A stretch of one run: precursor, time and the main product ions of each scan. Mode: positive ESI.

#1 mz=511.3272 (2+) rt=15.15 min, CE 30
89.061:100;133.086:55
91.592:47;338.803:45
428.799:31;758.864:17
893.786:16;801.844:16
177.112:15;146.949:15

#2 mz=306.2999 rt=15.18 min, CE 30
111.117:100;112.121:83
69.071:37;70.074:17
113.124:10;200.173:8
199.170:3;71.050:3
107.071:3;201.176:3

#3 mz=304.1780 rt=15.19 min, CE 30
111.117:100;69.071:27
112.121:9;199.170:7
71.050:2;70.074:1
55.055:1

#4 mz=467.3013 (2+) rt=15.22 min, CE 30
89.061:100;133.086:74
177.113:26;102.068:15
87.045:15;80.055:14
91.595:12;73.029:11
124.081:8;91.589:7

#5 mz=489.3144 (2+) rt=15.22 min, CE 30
89.061:100;133.086:67
177.113:25;87.045:17
80.055:10;73.029:9
91.595:9;221.139:9
102.068:6;199.125:6

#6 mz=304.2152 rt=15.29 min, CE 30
111.117:100;69.071:25
112.121:8;199.170:8
71.050:2;70.074:1
55.055:1;200.173:1

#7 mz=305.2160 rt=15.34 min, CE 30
111.117:100;69.071:28
112.121:19;199.170:7
70.074:3;200.173:2
71.050:2;55.055:2
83.087:1

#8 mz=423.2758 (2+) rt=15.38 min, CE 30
89.060:100;133.086:53
91.593:42;149.023:32
251.047:17;177.113:17
127.112:12;227.923:12
167.034:12;123.081:12

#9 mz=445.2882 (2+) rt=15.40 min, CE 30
89.061:100;133.086:75
177.113:27;91.592:17
102.068:14;80.055:13
87.045:12;111.117:10
203.129:10;73.029:9

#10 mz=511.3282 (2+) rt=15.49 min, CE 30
89.061:100;133.086:86
91.591:48;177.113:32
102.068:17;369.214:16
113.061:15;294.920:15
87.045:14;545.239:14

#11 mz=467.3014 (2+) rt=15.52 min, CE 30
89.061:100;133.086:67
177.113:22;91.592:16
102.068:12;87.045:11
155.099:9;80.055:9
146.094:7;124.081:7

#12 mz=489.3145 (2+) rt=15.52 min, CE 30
89.061:100;133.086:76
177.112:32;91.592:15
87.045:13;102.068:12
124.081:11;80.055:10
134.089:10;221.138:8

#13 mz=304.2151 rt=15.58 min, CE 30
111.117:100;69.071:26
112.121:9;199.170:7
71.050:2;70.074:1
55.055:1

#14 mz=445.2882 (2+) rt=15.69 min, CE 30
89.061:100;133.086:72
177.113:34;91.591:15
102.068:13;124.081:11
87.044:11;69.071:10
73.029:10;111.117:9

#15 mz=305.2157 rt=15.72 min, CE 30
111.117:100;69.071:29
112.121:19;199.170:6
70.074:3;71.050:2
200.173:2;55.055:1
89.060:1;83.086:1

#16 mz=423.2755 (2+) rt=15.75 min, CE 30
89.061:100;133.086:88
91.591:40;149.024:31
177.113:28;102.069:27
127.112:22;97.066:20
123.081:19;798.472:17

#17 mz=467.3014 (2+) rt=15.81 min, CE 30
89.061:100;133.086:81
177.113:24;102.068:15
87.045:12;80.055:11
73.029:9;199.125:7
91.595:6;124.081:6

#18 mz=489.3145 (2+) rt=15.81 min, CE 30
89.060:100;133.086:80
177.112:37;87.045:18
80.055:12;91.592:12
102.068:11;97.066:8
221.140:7;113.061:7

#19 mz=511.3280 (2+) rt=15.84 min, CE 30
89.061:100;133.086:86
91.594:27;80.055:22
976.045:17;986.556:16
123.081:15;87.045:14
380.693:14;201.342:13

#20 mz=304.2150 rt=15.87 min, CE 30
111.117:100;69.071:26
112.121:8;199.170:8
71.050:2;200.173:1
55.055:1;70.074:1

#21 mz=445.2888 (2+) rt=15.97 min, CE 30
89.061:100;133.086:74
177.113:29;87.045:19
91.591:17;80.055:16
111.118:13;124.081:12
102.068:11;359.028:9

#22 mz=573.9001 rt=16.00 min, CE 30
97.065:100;319.821:94
95.086:90;223.837:83
144.954:83;137.007:82
167.142:77;170.931:76
52.900:68

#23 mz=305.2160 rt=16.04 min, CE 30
111.117:100;69.071:27
112.121:19;199.170:7
70.074:3;200.173:2
71.050:2;55.055:1

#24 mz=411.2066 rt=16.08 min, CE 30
90.948:100;109.102:62
55.935:56;151.977:43
319.665:42;147.983:41
137.131:40;214.951:38
146.972:38;279.036:38

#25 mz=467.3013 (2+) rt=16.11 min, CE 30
89.061:100;133.086:89
177.112:33;102.068:16
91.594:11;73.029:10
87.045:9;131.071:8
80.055:8;124.081:7

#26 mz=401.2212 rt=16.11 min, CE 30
89.061:100;133.087:65
299.190:37;317.200:31
114.092:28;282.179:18
190.228:18;267.916:17
91.938:17;108.888:16

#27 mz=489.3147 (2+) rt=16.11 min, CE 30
89.060:100;133.086:70
177.113:35;91.591:18
87.045:12;97.065:11
80.055:11;199.126:10
102.068:10;146.094:8

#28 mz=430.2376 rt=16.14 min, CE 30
91.592:100;109.102:31
121.102:28;252.561:28
139.237:27;111.118:26
149.298:25;105.443:25
129.463:24;120.608:23

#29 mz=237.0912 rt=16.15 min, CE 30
125.003:100;152.998:96
106.993:41;97.008:32
134.987:32;111.985:18
130.979:18;149.024:16
148.990:14;179.144:13

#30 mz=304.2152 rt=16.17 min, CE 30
111.117:100;69.071:26
112.121:9;199.170:8
71.050:2;70.074:1
55.055:1

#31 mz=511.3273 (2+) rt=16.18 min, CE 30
89.060:100;133.086:82
91.590:37;91.596:24
87.045:23;338.802:21
177.113:20;722.999:16
858.108:15;556.376:15

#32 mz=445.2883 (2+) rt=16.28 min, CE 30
89.061:100;133.086:92
177.113:28;102.068:17
80.055:13;359.028:12
87.045:11;73.029:10
124.081:10;69.071:9

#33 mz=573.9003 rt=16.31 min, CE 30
91.595:100;91.590:75
476.482:62;251.473:54
61.263:48;104.032:46
78.115:44;104.519:44
59.269:34

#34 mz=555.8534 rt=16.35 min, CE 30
173.967:100;89.060:96
389.187:90;363.098:89
101.061:84;210.850:82
101.035:71

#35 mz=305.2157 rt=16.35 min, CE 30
111.118:100;69.071:29
112.121:19;199.170:6
70.074:3;71.050:2
200.173:2;55.055:1
83.086:1

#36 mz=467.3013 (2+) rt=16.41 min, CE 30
89.061:100;133.086:90
177.112:35;102.068:14
87.045:12;73.029:10
124.081:10;155.100:9
91.591:9;91.596:8

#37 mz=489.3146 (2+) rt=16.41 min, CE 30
89.060:100;133.086:76
177.112:28;91.592:20
87.045:18;102.068:15
80.055:12;149.118:9
73.029:9;124.081:8

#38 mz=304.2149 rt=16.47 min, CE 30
111.117:100;69.071:25
112.121:8;199.170:7
71.050:2;70.074:1
55.055:1;200.173:1

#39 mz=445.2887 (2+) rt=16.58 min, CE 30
89.061:100;133.086:83
177.112:25;91.593:17
102.068:14;73.029:13
124.081:12;203.127:11
87.045:11;80.055:10

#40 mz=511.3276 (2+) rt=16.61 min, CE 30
133.086:100;89.061:93
338.802:86;91.595:69
177.113:41;87.045:23
91.589:20;102.069:17
1017.755:17;274.384:16

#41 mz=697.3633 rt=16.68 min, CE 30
581.247:100;525.183:33
393.088:25;188.831:18
179.145:17;108.096:17
134.833:16;51.911:14

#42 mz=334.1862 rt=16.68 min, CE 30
253.866:100;97.065:73
89.060:69;101.060:68
250.936:65;113.060:65
271.877:63;232.928:60
99.045:57;115.076:42

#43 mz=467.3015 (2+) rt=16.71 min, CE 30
89.061:100;133.086:92
177.112:27;102.068:17
80.055:15;91.591:14
87.045:13;73.029:10
73.065:8;107.071:8

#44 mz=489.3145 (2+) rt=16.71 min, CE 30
89.061:100;133.086:75
177.112:35;91.594:15
87.045:14;80.055:11
134.089:10;73.029:10
155.099:10;221.139:8

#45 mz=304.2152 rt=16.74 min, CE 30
111.117:100;69.071:26
112.121:8;199.170:7
71.050:2;55.055:1
70.074:1;83.086:1

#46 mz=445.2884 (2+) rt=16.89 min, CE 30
89.061:100;133.086:83
177.113:21;91.592:20
102.068:16;155.099:15
87.045:14;359.028:12
111.117:11;203.128:11

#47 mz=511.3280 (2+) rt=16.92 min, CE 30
89.061:100;133.086:82
91.593:53;177.113:27
428.802:20;102.069:19
73.029:12;294.921:12
90.552:12;81.697:11

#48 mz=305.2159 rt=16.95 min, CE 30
111.117:100;69.071:29
112.121:19;199.170:7
70.074:3;71.050:2
55.055:2;200.173:2

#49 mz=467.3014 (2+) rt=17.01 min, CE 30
89.061:100;133.086:77
177.112:30;102.068:18
91.594:17;80.055:14
87.045:11;73.029:10
124.081:8;149.118:7

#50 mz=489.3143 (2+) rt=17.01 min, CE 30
89.061:100;133.086:77
177.112:27;80.055:14
87.045:14;102.068:14
91.595:9;73.029:9
124.081:8;155.099:7

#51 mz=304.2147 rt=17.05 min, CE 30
111.117:100;69.071:26
112.121:9;199.170:7
71.050:2;70.074:1
55.055:1

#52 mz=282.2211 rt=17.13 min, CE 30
282.222:100;97.008:7
130.105:6;136.987:5
96.124:5;151.030:5
164.969:5;223.131:5
114.972:4

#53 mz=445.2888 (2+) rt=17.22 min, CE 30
89.061:100;133.086:80
177.113:25;87.045:14
124.081:13;111.117:13
102.068:9;80.055:9
69.071:9;73.029:9

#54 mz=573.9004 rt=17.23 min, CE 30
91.594:100;458.312:40
147.360:36;265.843:31
149.606:28;103.673:27
128.269:26;90.523:26
51.693:24;57.601:23

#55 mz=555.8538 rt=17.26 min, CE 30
89.060:100;133.059:78
242.246:78;345.031:78
342.799:74

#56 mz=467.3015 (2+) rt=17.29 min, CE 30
89.061:100;133.086:82
177.112:27;87.045:15
102.068:15;91.591:14
80.055:10;155.099:10
103.040:8;221.139:8

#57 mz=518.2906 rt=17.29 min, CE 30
55.935:100;223.049:70
342.151:58;90.948:56
291.956:42;501.771:41
402.210:39;458.780:39
499.137:37;72.938:37

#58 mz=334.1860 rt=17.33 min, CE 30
97.066:100;253.866:93
232.927:92;113.060:86
250.937:80;99.044:61
149.024:58;115.076:55
111.117:53;252.923:48

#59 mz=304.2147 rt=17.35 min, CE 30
111.117:100;69.071:26
112.121:9;199.170:7
71.050:2;55.055:1
70.074:1;200.173:1

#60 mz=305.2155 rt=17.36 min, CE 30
111.117:100;69.071:29
112.121:18;199.170:7
70.074:3;71.050:2
200.173:2;55.055:2

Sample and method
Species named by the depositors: Reticulitermes speratus
Mass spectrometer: Q Exactive
This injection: organism: Reticulitermes speratus; tissue: Queen food; isolate: QF_MT552
